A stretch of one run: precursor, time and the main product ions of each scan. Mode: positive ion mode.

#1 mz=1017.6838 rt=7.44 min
# m/z,Relative
478.2261,17
496.2214,100
504.2405,12
510.2326,7
522.2323,98
536.2076,6
625.3145,36
679.2530,8

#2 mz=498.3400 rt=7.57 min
# m/z,Relative
104.1067,46
105.1099,14
184.0730,100
185.0766,41
186.0774,29
480.3345,11
498.3449,32

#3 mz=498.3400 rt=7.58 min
# m/z,Relative
104.0233,13
105.0356,5
184.0228,44
185.0286,15
186.0278,9
478.3302,5
479.3161,85
480.2880,100

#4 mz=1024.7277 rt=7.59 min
# m/z,Relative
104.1068,58
184.0732,100
258.1100,3
478.3286,10
496.3393,56
511.3886,10
529.3993,57

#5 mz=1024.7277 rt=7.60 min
# m/z,Relative
478.2635,14
496.2521,84
510.2672,7
511.3168,15
529.2610,100
543.3243,6
599.3065,25
632.3741,28

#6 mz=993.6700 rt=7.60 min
# m/z,Relative
104.1067,64
105.1099,11
184.0730,100
185.0766,18
186.0773,7
459.2469,7
478.3282,8
479.3321,10
480.3354,8
496.3387,48
497.3422,68
498.3451,47
518.3207,3

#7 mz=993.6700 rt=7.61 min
# m/z,Relative
478.2883,12
479.2172,16
480.3380,13
496.2620,68
497.2574,100
498.2633,61
511.3550,6
512.3411,6
518.2755,15
599.4066,11
600.3553,30
601.3572,30

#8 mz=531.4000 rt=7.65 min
# m/z,Relative
104.1067,48
105.1100,16
184.0730,100
185.0766,40
186.0774,25
513.3936,18
531.4037,84

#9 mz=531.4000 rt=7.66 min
# m/z,Relative
183.9797,43
185.0145,15
185.9988,8
511.3520,4
512.3388,61
513.3205,100

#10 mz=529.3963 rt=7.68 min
# m/z,Relative
184.0121,42
185.0287,7
511.3546,48
512.3148,100

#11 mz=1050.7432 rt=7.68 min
# m/z,Relative
104.1067,59
184.0731,100
258.1097,3
504.3445,10
511.3885,10
522.3548,53
529.3991,55

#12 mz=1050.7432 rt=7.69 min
# m/z,Relative
504.2812,16
511.3257,17
522.2712,98
528.4961,4
529.3157,100
536.2842,7
543.3024,8
625.3572,28
632.4341,28

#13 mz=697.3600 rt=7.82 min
# m/z,Relative
637.2458,100
638.4203,7
679.6269,4

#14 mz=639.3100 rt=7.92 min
# m/z,Relative
393.0856,4
394.0894,7
395.0912,7
526.1828,13
527.1852,28
582.2454,21
583.2480,100
639.3114,16

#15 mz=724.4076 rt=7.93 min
# m/z,Relative
184.0166,4
397.2575,4
411.3245,3
464.3759,4
476.3334,5
482.4520,7
523.4893,4
541.3893,10
581.6886,3
608.3532,5
609.2194,6
621.2607,11
622.9597,4
637.3135,100
647.5562,4
663.0803,5
664.5610,4
665.3675,17
667.4070,12
675.5822,3
688.2720,5
690.4440,19
704.4833,4
706.4575,13
707.4773,9

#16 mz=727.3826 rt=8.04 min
# m/z,Relative
120.9508,3
129.9653,3
172.8554,3
283.1088,3
313.1224,4
369.1826,31
543.2390,3
557.2054,19
571.9794,3
613.2683,74
669.3316,100
727.3831,4

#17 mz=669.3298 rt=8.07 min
# m/z,Relative
181.0259,15
245.0936,7
283.1091,11
313.1198,28
339.1716,3
369.1823,97
383.1982,3
501.1436,3
557.2056,52
613.2685,100
669.3313,49

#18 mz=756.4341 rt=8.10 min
# m/z,Relative
184.0734,4
313.1194,8
369.1821,42
557.2049,23
613.2683,97
669.3312,100

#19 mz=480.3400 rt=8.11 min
# m/z,Relative
104.1067,13
124.9997,1
155.0103,1
181.0258,4
184.0730,4
240.0992,6
308.2946,2
339.2889,22
480.3437,100

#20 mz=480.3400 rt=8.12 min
# m/z,Relative
104.0372,7
180.9651,4
240.0884,6
339.2635,30
419.1948,3
461.4688,4
462.2933,100
463.4012,5

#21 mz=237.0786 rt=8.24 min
# m/z,Relative
95.1026,10
99.1285,3
101.0091,3
104.0793,88
105.1209,6
109.0885,5
123.0905,6
135.1160,6
136.0092,3
139.1571,7
159.1277,8
162.9530,8
171.1624,9
180.1573,6
195.0258,7
201.1617,3
205.1743,7
209.2664,4
219.2176,100

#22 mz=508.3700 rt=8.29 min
# m/z,Relative
104.0595,100
184.0777,10
431.3827,4
449.2877,5
490.4411,14

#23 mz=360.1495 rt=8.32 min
# m/z,Relative
119.0475,100
160.9707,3
164.9335,5
240.2385,94
242.2869,17
301.0346,4
302.1384,5
342.1990,6
343.1642,24

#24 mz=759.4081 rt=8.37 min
# m/z,Relative
164.9198,5
184.0731,9
241.0622,10
245.0933,17
371.1985,4
401.2080,100
639.4578,3
677.4019,3
701.3553,15

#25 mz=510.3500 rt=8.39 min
# m/z,Relative
104.1036,5
105.1060,5
154.0380,17
155.0564,4
184.0853,33
198.0717,10
356.2238,63
357.2370,17
478.3968,16
479.4038,7
492.2999,100
493.3989,8
510.3568,32

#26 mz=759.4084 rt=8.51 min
# m/z,Relative
164.9212,7
184.0728,28
241.0622,11
245.0937,22
283.2626,13
284.2650,5
371.1963,4
401.2080,100
701.3555,17

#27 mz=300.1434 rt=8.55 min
# m/z,Relative
95.1300,6
96.1080,8
110.0502,6
128.1321,4
147.9179,3
159.0990,4
174.1453,6
199.1869,33
199.9720,17
235.2134,8
240.9055,4
241.9609,5
264.2820,9
271.1822,12
272.3003,38
281.2465,5
282.2768,100
283.2081,19

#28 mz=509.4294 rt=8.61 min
# m/z,Relative
104.0822,4
122.9731,4
154.0380,28
198.0899,14
356.2242,100
449.2633,7
478.3356,34
491.2933,7

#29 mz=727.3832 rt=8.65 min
# m/z,Relative
184.0650,14
402.1854,11
441.0095,8
471.3797,15
475.2830,8
527.3610,20
546.5085,25
547.4459,8
553.5968,14
562.5527,17
573.4306,9
588.0903,14
589.6960,8
622.1598,9
625.2394,14
627.4503,12
629.4056,12
638.6442,15
639.4587,24
640.4357,18
641.5293,19
642.3600,13
645.3665,12
661.3484,9
666.4537,14
667.3790,68
668.3352,24
669.3555,100
680.6948,10
689.2844,10
691.3173,36
695.5074,27
696.7919,13
699.5004,9
708.6624,30
709.7524,69

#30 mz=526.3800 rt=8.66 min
# m/z,Relative
104.1066,6
184.0731,100
185.0767,41
186.0774,30
508.3664,5
526.3766,12

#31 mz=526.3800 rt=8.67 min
# m/z,Relative
184.0370,93
185.0410,43
186.0526,27
327.2114,3
507.5093,5
508.3762,100
509.3727,7
526.3798,5

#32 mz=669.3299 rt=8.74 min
# m/z,Relative
181.0260,17
245.0937,8
283.1093,12
313.1198,30
369.1824,100
501.1443,4
557.2055,53
613.2686,94
669.3312,42

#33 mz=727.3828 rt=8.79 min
# m/z,Relative
185.0900,4
284.2379,11
297.3171,5
327.2747,16
377.3008,5
449.2487,7
471.0693,4
473.3485,12
475.3929,5
499.5507,4
524.5021,16
526.4123,4
527.2491,4
573.5992,14
586.4368,14
589.5346,25
599.5157,14
609.4333,6
638.2843,4
640.4001,39
642.4396,41
645.4117,39
651.5383,7
660.4914,5
666.3865,14
667.5192,43
668.4672,23
669.4493,100
683.4060,14
691.5598,8
694.6030,18
695.7014,8
701.1873,11
708.4268,10
709.4534,33
710.3970,14

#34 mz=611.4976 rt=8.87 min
# m/z,Relative
161.0262,8
183.8932,8
265.1742,10
283.2327,7
293.1564,6
317.2315,7
319.2045,8
331.2576,6
332.3497,8
355.1705,25
356.1452,14
357.0953,11
359.8330,6
369.7081,8
374.1974,14
400.1866,8
417.3802,10
418.4235,64
451.3305,7
473.4126,19
506.5092,9
507.3451,9
511.4441,19
526.2913,100
527.1840,11
529.2990,13
551.3533,13
553.3261,23
555.3521,19
558.5126,23
567.4202,14
576.4763,12
579.3821,37
592.6411,10
593.4348,98
594.4520,38

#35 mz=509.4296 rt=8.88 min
# m/z,Relative
123.0116,4
154.0681,31
356.2537,100
357.2925,4
449.3387,15
450.2461,4
478.3318,28
491.4966,7

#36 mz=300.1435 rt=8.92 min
# m/z,Relative
100.0878,10
140.0069,10
143.0400,3
169.0447,32
171.1002,8
197.1780,15
199.0171,11
201.1752,6
215.1142,12
226.1474,6
227.2716,11
240.1400,3
258.1895,8
259.1196,29
267.2570,11
272.2734,8
282.2754,100
283.2582,52

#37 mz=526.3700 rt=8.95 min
# m/z,Relative
104.1067,42
105.1100,14
184.0731,100
185.0767,37
186.0775,25
507.3627,3
508.3658,12
526.3768,29

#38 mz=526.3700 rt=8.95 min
# m/z,Relative
184.0558,44
185.0580,16
186.0425,8
506.4030,4
507.3846,84
508.3382,100

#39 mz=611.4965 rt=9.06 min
# m/z,Relative
203.0962,5
355.1931,4
356.0791,11
417.3769,27
418.3748,100
435.4915,3
479.4614,4
487.7167,4
546.4316,5
547.3894,5
551.4830,4
553.4700,9
557.6042,5
558.3851,77
569.7035,3
576.3286,7
578.2068,4
579.3401,4
593.3892,23
594.5080,15

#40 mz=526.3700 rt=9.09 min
# m/z,Relative
104.1067,42
105.1100,14
184.0730,100
185.0766,41
186.0774,26
508.3655,13
526.3763,34

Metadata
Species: Homo sapiens
Instrument: LTQ Velos ETD
Sample: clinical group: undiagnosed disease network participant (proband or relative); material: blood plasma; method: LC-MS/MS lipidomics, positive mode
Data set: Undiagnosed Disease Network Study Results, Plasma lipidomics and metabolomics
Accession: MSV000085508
